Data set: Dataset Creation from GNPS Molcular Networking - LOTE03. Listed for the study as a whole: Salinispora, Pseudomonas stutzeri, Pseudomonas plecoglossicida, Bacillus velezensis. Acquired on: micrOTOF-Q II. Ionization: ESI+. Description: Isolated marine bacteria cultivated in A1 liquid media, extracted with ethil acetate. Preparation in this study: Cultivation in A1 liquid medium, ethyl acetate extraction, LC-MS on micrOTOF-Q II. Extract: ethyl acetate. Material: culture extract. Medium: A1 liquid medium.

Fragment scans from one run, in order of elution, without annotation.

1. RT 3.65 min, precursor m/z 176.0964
ProductMz: 88.0707 90.9441 91.0332 92.0373 94.0233 95.0418 97.0637 98.0055 98.0552 104.0458 105.0462 106.0202 111.0721 114.0979 115.0677 116.0683 117.0597 121.0770 126.0432 128.0444 133.0945 134.0838 135.0774 136.0642 159.0892
Intensity: 100 4 3 7 10 11 40 6 29 11 20 4 5 8 9 48 21 5 22 5 6 4 8 9 8

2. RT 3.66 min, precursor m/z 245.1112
ProductMz: 97.0692 98.0566 125.0684 126.0704 127.0561 181.0981
Intensity: 3 21 100 7 5 31

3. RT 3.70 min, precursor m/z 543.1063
ProductMz: 75.9757 97.0789 125.0654 175.0717 253.0220 267.0971 268.0612 280.1521 284.0082 292.0606 296.0846 298.0906 299.0866 300.1338 301.0961 302.1891 303.1575 312.9922 317.0259 318.0255 318.1284 340.0367 341.0532 342.0443 345.9626 355.0783 357.0773 360.0351 371.0025 394.0660 414.0850 451.0722 452.0865 479.1012 541.0824 543.1038
Intensity: 4 4 6 4 5 12 4 4 4 6 8 8 13 5 11 6 9 5 34 4 4 29 5 4 4 4 4 4 6 4 6 5 5 18 7 100

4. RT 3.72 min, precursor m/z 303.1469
ProductMz: 91.8892 103.0502 106.8570 107.0483 108.0359 120.0645 122.0921 123.0788 123.8306 126.0000 127.0464 131.0349 137.0417 160.0762 161.1109 173.0421 193.0457 257.1272 277.1754 284.1174 284.9379 285.0794 285.8805 287.0551 296.1673 303.1451
Intensity: 1 2 1 14 2 2 2 2 1 1 2 2 2 2 3 2 1 1 2 2 1 4 1 1 1 100

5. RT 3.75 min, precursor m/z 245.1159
ProductMz: 97.0565 98.0536 125.0676 126.0715 181.1001
Intensity: 4 15 100 9 28

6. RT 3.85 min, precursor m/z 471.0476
ProductMz: 97.0825 107.0450 109.0567 117.0448 134.0557 150.0945 251.1424 258.1402 266.1169 269.0868 296.1264 298.9896 300.9854 302.0905 312.9647 317.0395 318.0024 319.1254 319.9785 322.1067 350.1082 357.0869 358.0421 360.0697 361.0166 362.1529 380.1650 385.0219 387.1982 392.0866 414.2420 415.8374 418.0558 434.0634 451.1046 468.1647
Intensity: 16 100 16 16 18 18 19 28 13 23 25 27 22 18 18 19 13 47 77 23 14 29 22 13 39 23 21 14 14 18 21 18 16 20 20 18

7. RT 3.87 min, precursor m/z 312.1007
ProductMz: 99.0593 100.0692 101.0644 105.0789 106.0593 106.9416 107.0473 108.0475 118.0534 119.0465 120.0621 123.0774 130.1586 138.9541 146.1346 166.0910 166.9867 168.0973 247.1053 248.1026 256.1036 262.9970 265.0780 268.9918 269.0452 270.3244 275.2771 281.0358 287.0160 292.1027 293.1695 294.1564 295.1684 309.0676 310.1422 312.0965
Intensity: 5 4 2 2 4 2 35 3 3 2 4 5 3 3 3 2 2 5 7 2 3 3 3 2 2 2 2 3 2 3 29 9 2 3 5 100

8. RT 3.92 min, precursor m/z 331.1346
ProductMz: 107.0417 108.0528 109.0380 109.0909 113.0460 116.0579 118.0484 120.0500 126.0732 137.0718 138.1233 152.0758 193.9544 211.2107 236.8995 267.1408 268.0663 269.1337 271.0396 273.0291 279.1711 283.0657 285.0444 290.1099 292.0141 298.0819 300.1223 304.1637 311.0503 313.0387 314.0452 315.1201 316.0137 324.0564 329.1355 331.1391
Intensity: 100 10 10 9 11 4 13 8 10 12 12 12 5 9 9 36 12 4 7 10 17 7 8 10 6 23 9 7 14 6 8 10 8 10 21 71

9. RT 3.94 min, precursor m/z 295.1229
ProductMz: 86.0539 94.0600 102.0913 107.0495 108.0508 109.0655 110.0896 112.0311 113.0264 114.0195 114.0812 115.0301 121.0233 122.0635 123.0144 123.0772 124.0684 126.0801 127.0036 128.0977 134.1469 140.1066 142.0747 144.0476 145.0993 147.0399 153.0954 267.1701 275.1636 276.1131 277.1001 278.0810 293.0657 295.1195
Intensity: 4 5 12 15 4 5 7 9 53 8 8 5 4 6 2 17 3 9 4 3 2 4 4 16 5 3 4 2 3 6 3 3 2 100

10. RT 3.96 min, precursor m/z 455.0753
ProductMz: 107.0450 120.0734 123.0742 136.0339 251.1514 255.0445 267.0738 269.0945 273.0154 280.1212 281.1462 284.1108 288.0479 295.1057 297.1110 299.0661 300.0924 301.0860 302.1147 303.1260 304.0745 304.1619 305.0980 306.0567 315.1773 319.0428 320.0204 321.0373 342.0427 344.1000 359.0673 367.1969 382.1081 383.1205 411.1301 436.1397
Intensity: 96 33 41 35 33 35 38 35 40 40 71 75 47 34 42 33 49 34 100 63 36 33 51 38 40 71 45 43 90 36 45 33 34 44 46 37

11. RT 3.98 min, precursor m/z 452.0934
ProductMz: 107.0507 114.0334 115.0322 121.0444 123.0660 125.0702 235.0551 257.1153 263.0854 277.1147 277.9712 279.0841 280.0932 284.0865 286.1267 299.1043 300.0869 301.0181 301.0667 302.0732 303.0842 303.9961 305.1294 307.1240 319.0474 320.0337 321.0249 340.1267 342.0604 369.1166 402.1036 404.1131 405.2044 413.3237 442.5035 450.2256
Intensity: 64 22 25 17 16 22 21 16 19 25 20 18 21 22 24 64 35 19 23 27 32 29 23 20 100 17 29 17 62 17 18 21 17 17 28 28

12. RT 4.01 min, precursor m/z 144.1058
ProductMz: 85.0038 86.0830 94.9899 95.9964 98.0152 99.0213 100.0051 111.9110 112.0193 113.0296 113.8564 114.0231 114.8507 115.0238 126.0522 127.0374 128.0384
Intensity: 6 4 11 10 10 29 8 3 100 99 4 14 3 16 8 11 11

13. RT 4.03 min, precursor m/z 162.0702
ProductMz: 90.0221 93.0494 95.0339 98.0270 105.0660 106.0582 108.0681 116.0522 120.0520 121.0572 122.1568 144.0566 145.0277
Intensity: 25 18 22 8 34 21 23 17 100 19 4 17 25

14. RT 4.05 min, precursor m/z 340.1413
ProductMz: 95.0620 96.0275 99.0594 106.0586 107.0467 108.0429 109.0721 110.0674 111.0408 121.0322 123.0725 147.0538 152.0618 252.0895 261.3288 266.0828 267.1225 267.1920 271.2224 276.0830 281.1068 289.3323 293.0568 294.1402 294.2352 295.1435 299.3077 302.1253 305.1083 306.0849 312.1899 320.1181 322.1332 322.3202 323.1277 324.2263
Intensity: 7 10 8 15 100 11 12 25 7 12 11 10 14 7 6 9 12 8 10 11 9 9 10 28 8 14 10 7 10 7 10 10 91 8 24 7

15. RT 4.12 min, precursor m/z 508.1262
ProductMz: 99.0803 107.0439 220.0292 262.1129 263.0521 266.0046 266.0784 267.0704 272.2149 281.0307 288.1039 301.0608 306.0484 308.0718 316.0362 317.2277 320.0388 334.1114 339.1801 342.0779 343.0341 355.1398 357.0629 358.0874 373.0451 375.0643 376.0636 385.0250 393.1189 399.0872 459.1743 461.0865 478.0046 488.1678 490.1876 492.0483
Intensity: 9 33 8 10 9 11 12 19 13 9 9 11 10 10 12 9 9 8 10 16 9 13 75 20 8 100 16 12 18 9 11 10 9 9 11 9

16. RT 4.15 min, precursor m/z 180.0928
ProductMz: 93.0416 95.0144 104.0506 105.0244 107.0515 108.0567 110.0535 111.0392 117.0425 118.0395 119.8831 120.0626 121.0607 122.0565 123.0422 132.8273 134.0965 162.0695 177.9938
Intensity: 39 48 64 36 100 7 23 6 37 27 13 73 30 35 21 12 7 35 24

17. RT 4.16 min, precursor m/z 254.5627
ProductMz: 66.0746 83.0506 95.0604 103.0509 104.0382 105.0651 106.0701 107.0484 108.0562 110.0542 113.0656 122.0579 124.0577 129.0436 130.0532 130.1545 132.0334 140.9914 161.8353 168.0745 199.0281 201.1793
Intensity: 12 9 8 11 9 48 9 100 15 36 9 11 3 8 9 6 11 6 4 8 4 9

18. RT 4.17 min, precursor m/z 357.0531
ProductMz: 97.0729 99.0526 100.0690 102.0406 107.0446 109.0556 112.1051 113.0846 115.0220 117.0650 120.0488 132.0816 138.0520 154.0551 158.0701 166.1259 196.9961 270.1832 276.1207 284.1391 293.0385 294.0143 294.1011 299.9793 307.0933 308.0782 314.0280 316.0285 321.0722 324.1021 337.1325 338.1367 339.0791 340.0805 340.1833 355.1356
Intensity: 62 76 68 52 77 85 56 44 36 73 74 65 52 32 45 44 35 80 58 65 56 59 30 32 50 59 35 32 56 61 39 65 99 100 67 76

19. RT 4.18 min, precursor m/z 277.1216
ProductMz: 90.9710 91.0517 96.0628 97.0730 98.0881 103.0472 104.0407 107.0491 108.0289 109.1038 113.0457 119.0477 120.0307 121.0322 123.0788 125.0658 132.0708 133.0618 134.0612 136.0680 149.0111 257.0888 258.0268 259.1085 260.0574 260.9154 275.0598 275.2604
Intensity: 3 33 26 12 14 31 13 100 21 14 24 14 23 12 12 12 8 15 12 21 12 5 14 15 12 5 23 10

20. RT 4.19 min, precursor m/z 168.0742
ProductMz: 93.0297 107.0469 108.0482 110.0345 121.0953 125.0516
Intensity: 4 100 13 14 7 5

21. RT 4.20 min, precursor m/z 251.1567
ProductMz: 91.0541 93.0364 94.0651 95.0527 99.0517 100.0764 101.0798 105.0713 107.0462 108.0431 110.0665 111.0302 111.0764 115.0620 116.9970 119.0567 120.0801 121.0612 129.0373 132.0485 133.9724 149.0785 153.0211 166.0569 188.1539 251.1554
Intensity: 3 34 6 9 7 33 11 5 25 4 100 4 4 8 4 3 3 5 5 5 5 4 5 4 3 13

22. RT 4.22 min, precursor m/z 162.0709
ProductMz: 90.0275 93.0393 94.0559 105.0608 118.0802 120.0562 121.0553 144.0498 145.0506
Intensity: 4 11 4 6 5 100 12 9 4

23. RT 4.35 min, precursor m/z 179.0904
ProductMz: 92.0483 93.0551 93.9244 94.0600 95.0559 96.0607 103.0590 104.0442 107.0492 109.0662 111.0427 116.0573 117.0399 118.0553 119.0268 120.0451 121.0371 133.0479 136.0430 137.0649 138.0885 144.0444 152.0572 162.0547
Intensity: 8 25 4 96 14 8 7 5 12 8 7 8 10 6 7 100 32 5 9 6 7 8 7 10

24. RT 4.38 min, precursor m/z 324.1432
ProductMz: 93.0406 94.0316 95.0559 96.0575 100.0840 105.0677 105.9875 107.0519 110.0639 115.0516 120.0393 122.0751 123.0742 130.0662 130.9782 132.0890 136.0634 145.0838 146.0626 266.1488 273.0420 278.0254 280.0822 281.1259 288.1177 290.0091 296.1514 297.1386 298.0179 303.1932 306.0542 306.2259 307.1140 308.0321 308.1404 322.1165
Intensity: 24 23 29 27 25 100 15 20 78 25 91 65 24 83 32 25 29 25 24 23 22 18 30 21 16 35 25 16 32 16 17 27 21 44 17 50

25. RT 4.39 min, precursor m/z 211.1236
ProductMz: 86.0542 92.0423 94.0604 95.0474 96.0454 98.0320 100.0789 103.0472 104.0438 105.0672 106.0564 107.0659 109.0969 111.0378 113.1011 115.0508 120.0359 120.0820 121.0731 122.0800 123.0866 124.0937 125.0613 131.0732 132.0627 133.0577 138.0585 138.1258 140.0703 141.1090 143.0994 149.0991 151.0672 158.0608 167.1277 193.0615
Intensity: 28 26 57 43 25 35 30 29 26 75 27 78 33 25 26 100 25 28 46 71 24 25 18 22 23 21 21 19 24 21 26 24 30 27 25 23

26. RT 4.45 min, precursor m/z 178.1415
ProductMz: 92.0166 93.0459 94.0610 95.9984 97.0694 99.0419 100.9967 103.0604 104.0604 105.0459 106.0601 108.0783 109.0653 117.0630 119.0666 120.0441 121.0384 122.0467 126.9421 135.0561 138.0422 162.1248 176.1426
Intensity: 3 21 100 4 8 5 4 12 6 13 8 3 14 9 7 50 15 6 3 4 7 5 8

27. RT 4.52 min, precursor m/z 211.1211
ProductMz: 91.0482 95.0569 96.0717 97.0318 98.0482 100.0807 105.0678 106.0364 108.0593 111.0508 112.0635 113.0392 113.1036 114.0864 115.0500 115.8640 116.0561 117.8352 118.0239 122.0258 124.0730 125.9861 130.0838 138.1160 140.0325 140.0972 141.0981 147.0837 150.0642
Intensity: 64 7 81 27 43 31 32 27 36 42 17 82 41 34 100 21 56 8 14 14 35 5 38 46 47 31 41 41 25

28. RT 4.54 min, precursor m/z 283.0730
ProductMz: 83.0536 92.0446 93.0415 94.0580 95.0622 101.0100 103.0522 105.0660 107.0398 109.0700 109.9863 110.0695 111.1096 112.0422 116.0504 119.9792 120.0489 122.0634 123.0852 129.1034 133.0449 137.0803 146.1235 147.0264 151.0335 154.1077 217.0397 241.0699 257.1346 264.1422 265.0687 266.1204 267.1364 268.1058
Intensity: 3 24 20 13 10 4 27 45 3 12 3 64 4 3 3 4 100 4 6 10 4 4 3 4 4 4 4 4 15 4 7 8 6 26

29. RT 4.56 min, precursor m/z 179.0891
ProductMz: 89.0307 92.0455 93.0468 94.0592 97.0667 104.0462 105.0499 107.0604 108.0703 109.0738 111.1188 117.0561 118.0508 119.0619 120.0418 121.0627 123.0910 132.0702 134.0818 136.0591 137.0732 144.0447 162.0573
Intensity: 3 12 9 100 3 6 5 8 7 5 3 6 3 4 48 7 7 3 4 7 3 3 7

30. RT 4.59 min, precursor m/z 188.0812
ProductMz: 94.0570 97.0072 98.0066 99.0224 100.0279 101.0181 104.0390 106.0621 107.0710 108.0815 111.0225 112.0248 113.0307 117.0516 126.0324 138.0373 139.0453 140.0511 141.0599 152.0544 170.0647 171.0771 172.0664
Intensity: 10 94 13 76 7 5 3 100 67 7 6 5 5 4 5 36 52 53 4 18 44 3 4

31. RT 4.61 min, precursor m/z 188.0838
ProductMz: 94.0585 97.0055 98.0079 99.0195 100.0265 106.0632 107.0711 108.0744 111.0284 112.0176 113.0237 124.0216 125.0278 126.0330 138.0354 139.0446 140.0519 141.0522 152.0556 153.0618 170.0668 171.0722
Intensity: 14 75 11 68 9 100 53 5 5 15 10 3 3 3 37 54 51 4 21 3 51 5

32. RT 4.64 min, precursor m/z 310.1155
ProductMz: 94.0426 97.0599 98.0554 100.9995 103.0518 105.0656 106.0706 107.0457 109.0428 116.0602 118.0315 119.0296 122.0769 128.0795 136.0603 137.0557 257.2316 260.0546 267.0787 269.0344 272.0703 273.1356 274.0959 275.2375 278.1362 281.2963 284.2244 289.9936 290.1716 291.1588 292.1252 294.1212 295.2153 308.1109 308.2142 310.1138
Intensity: 12 7 52 49 7 100 9 6 5 9 26 4 4 6 41 8 6 5 7 5 5 7 7 6 8 6 4 6 5 5 14 6 5 15 6 33

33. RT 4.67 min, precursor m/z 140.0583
ProductMz: 92.0398 94.0648 96.0661 121.0738 122.0887
Intensity: 20 19 36 100 20

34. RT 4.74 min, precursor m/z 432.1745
ProductMz: 123.0786 124.0726 285.0751 292.0845 294.1093 302.1118 303.1086 304.1104 412.2012 414.1542 416.1576 430.1994 432.1716
Intensity: 25 3 9 4 3 100 16 10 3 27 5 3 85

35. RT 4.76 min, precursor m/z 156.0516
ProductMz: 94.9934 96.0768 97.0147 108.0327 111.1018 112.0126 113.0272 114.0255 117.0411 127.0448 137.0489
Intensity: 7 21 22 29 19 100 39 60 29 19 29

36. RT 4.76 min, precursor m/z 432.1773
ProductMz: 123.0764 285.0932 302.1113 303.1154 304.0959 312.1125 414.1614 416.1607 432.1753
Intensity: 24 6 100 12 6 3 17 6 89

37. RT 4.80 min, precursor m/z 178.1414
ProductMz: 85.0628 91.0501 92.0458 93.0526 94.0610 95.0579 97.0720 103.0707 104.0456 105.0627 106.0624 107.0640 108.0755 109.0733 110.0845 111.0863 114.0201 116.0503 117.0499 118.0601 119.0643 120.0748 121.0737 122.0820 123.0881 125.1050 132.0737 133.0701 134.0861 135.0897 136.0868 137.1052 138.1151 149.1048 159.0936 162.0967
Intensity: 6 10 5 32 29 21 26 5 16 16 49 41 100 74 18 20 9 11 16 19 16 13 73 31 28 6 8 26 15 52 7 19 8 13 5 5

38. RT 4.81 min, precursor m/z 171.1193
ProductMz: 93.0649 95.0754 98.0931 99.0133 99.1055 100.0924 106.0714 107.9238 108.0563 111.0139 112.0148 112.8646 113.0282 114.0315 121.0622 126.0894 127.0859 134.0889 171.1216
Intensity: 21 18 100 29 10 7 7 6 10 10 94 7 51 27 7 14 13 8 6

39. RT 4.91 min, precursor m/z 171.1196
ProductMz: 95.0765 96.0798 98.0888 99.0096 100.0715 107.0762 109.0628 110.1249 112.0205 113.0227 114.0320 123.0559 128.0149 131.0586 138.0872
Intensity: 18 25 100 27 46 14 13 7 12 36 37 15 14 11 8

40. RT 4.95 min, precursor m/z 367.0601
ProductMz: 96.0862 100.0603 105.0765 107.0331 110.0545 125.0604 140.0623 146.0714 155.0435 192.0012 249.1794 253.0613 266.0682 269.1232 269.9882 271.0797 280.0514 288.0733 288.1560 294.0954 295.0930 304.1275 306.0994 307.9966 308.9967 309.0702 310.0149 320.1311 321.1588 337.9791 340.0991 348.1028 349.1990 351.1086 364.0958 365.1421
Intensity: 28 21 28 20 49 18 24 18 21 17 20 89 19 27 28 23 21 38 25 100 24 24 18 21 22 17 20 18 33 17 31 34 18 23 18 28
